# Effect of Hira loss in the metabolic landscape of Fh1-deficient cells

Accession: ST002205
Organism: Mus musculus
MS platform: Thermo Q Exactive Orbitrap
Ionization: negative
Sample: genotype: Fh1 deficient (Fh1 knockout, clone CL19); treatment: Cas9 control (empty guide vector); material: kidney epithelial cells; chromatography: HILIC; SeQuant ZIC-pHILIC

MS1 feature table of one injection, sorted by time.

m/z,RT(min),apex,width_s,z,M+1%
144.030,4.29,4.4e5,16,-,-
386.183,4.29,2.5e5,35,1,22
325.157,4.29,1.8e5,19,-,-
382.208,4.29,1.1e5,20,-,-
110.000,4.29,1.1e5,22,-,-
361.038,4.29,9.3e4,14,-,-
141.056,4.29,7.7e4,16,-,-
130.082,4.31,3.2e5,10,-,-
126.020,4.31,2.8e5,19,-,-
130.094,4.31,1.7e5,12,-,-
146.040,4.31,9.3e4,9,-,-
185.057,4.31,9.0e4,15,-,-
74.025,4.33,4.1e5,17,-,-
130.093,4.33,3.7e5,14,-,-
123.902,4.33,3.6e5,46,-,-
328.156,4.33,3.0e5,31,1,27
240.088,4.33,2.6e5,83,-,-
239.093,4.33,2.6e5,70,-,-
130.092,4.33,2.4e5,13,-,-
125.900,4.33,1.9e5,9,-,-
131.085,4.33,1.8e5,13,-,-
224.791,4.33,1.8e5,24,-,-
176.844,4.33,1.2e5,19,-,-
314.141,4.33,1.1e5,14,-,-
132.868,4.33,1.0e5,34,-,-
418.188,4.33,9.4e4,24,-,-
130.127,4.33,8.6e4,14,-,-
255.088,4.33,7.2e4,58,-,-
147.049,4.35,8.9e5,16,-,-
116.035,4.35,7.4e5,17,-,-
381.204,4.35,5.6e5,22,-,-
304.053,4.35,4.5e5,14,-,-
130.083,4.35,3.5e5,15,-,-
342.135,4.35,2.6e5,19,1,25
132.092,4.35,1.8e5,15,-,-
176.818,4.35,1.1e5,41,-,-
112.041,4.35,1.0e5,160,-,-
321.012,4.35,7.7e4,16,-,-
269.104,4.37,3.2e5,57,1,14
71.014,4.37,2.8e5,17,-,-
341.176,4.37,1.3e5,13,-,-
166.062,4.37,9.8e4,7,-,-
260.130,4.37,9.4e4,37,-,-
96.978,4.39,1.2e5,160,-,-
320.012,4.41,6.6e5,19,-,-
104.035,4.41,2.0e5,19,-,-
223.134,4.41,9.1e4,157,-,-
80.917,4.44,2.6e5,36,-,-
137.025,4.44,1.9e5,24,-,-
167.054,4.44,1.1e5,14,-,-
267.074,4.44,9.1e4,13,-,-
166.047,4.44,8.7e4,8,-,-
121.041,4.44,8.4e4,144,-,-
176.003,4.46,1.2e5,15,-,-
397.989,4.46,9.5e4,12,-,-
283.069,4.46,8.2e4,14,-,-
166.062,4.48,9.7e4,6,-,-
106.041,4.48,8.5e4,15,-,-
145.014,4.50,9.1e4,148,-,-
149.042,4.50,7.6e4,17,-,-
283.083,4.50,7.5e4,26,-,-
377.033,4.50,7.2e4,15,-,-
298.957,4.52,9.3e4,10,-,-
127.052,4.52,9.2e4,38,-,-
366.000,4.54,3.1e5,15,-,-
399.987,4.54,2.4e5,15,-,-
116.929,4.54,2.1e5,118,-,-
312.973,4.54,1.5e5,103,-,-
337.088,4.54,1.2e5,15,-,-
188.037,4.54,1.1e5,15,-,-
381.977,4.54,8.6e4,14,-,-
173.082,4.54,8.3e4,57,-,-
284.992,4.54,7.0e4,17,-,-
136.992,4.56,6.9e5,133,-,-
323.009,4.56,3.8e5,15,1,18
324.006,4.56,3.7e5,15,-,-
100.041,4.56,2.0e5,17,-,-
173.057,4.56,1.8e5,15,-,-
219.099,4.56,1.6e5,24,-,-
115.921,4.56,9.9e4,14,-,-
122.976,4.56,9.9e4,44,-,-
319.077,4.58,3.6e5,14,-,-
359.133,4.58,2.7e5,16,-,-
79.956,4.58,1.0e5,44,-,-
272.884,4.58,7.1e4,29,-,-
203.068,4.60,8.6e5,15,1,9
444.200,4.60,4.0e5,30,1,23
461.161,4.60,1.7e5,37,-,-
149.043,4.60,1.4e5,10,-,-
166.062,4.60,9.9e4,13,-,-
282.994,4.60,9.9e4,13,-,-
530.255,4.60,9.8e4,12,-,-
244.032,4.60,8.1e4,12,-,-
180.813,4.60,7.8e4,28,-,-
185.065,4.60,7.3e4,93,-,-
210.932,4.60,7.1e4,17,-,-
194.906,4.62,4.0e5,112,-,-
266.064,4.62,1.2e5,14,-,-
155.002,4.62,1.1e5,61,-,-
231.088,4.62,8.1e4,67,-,-
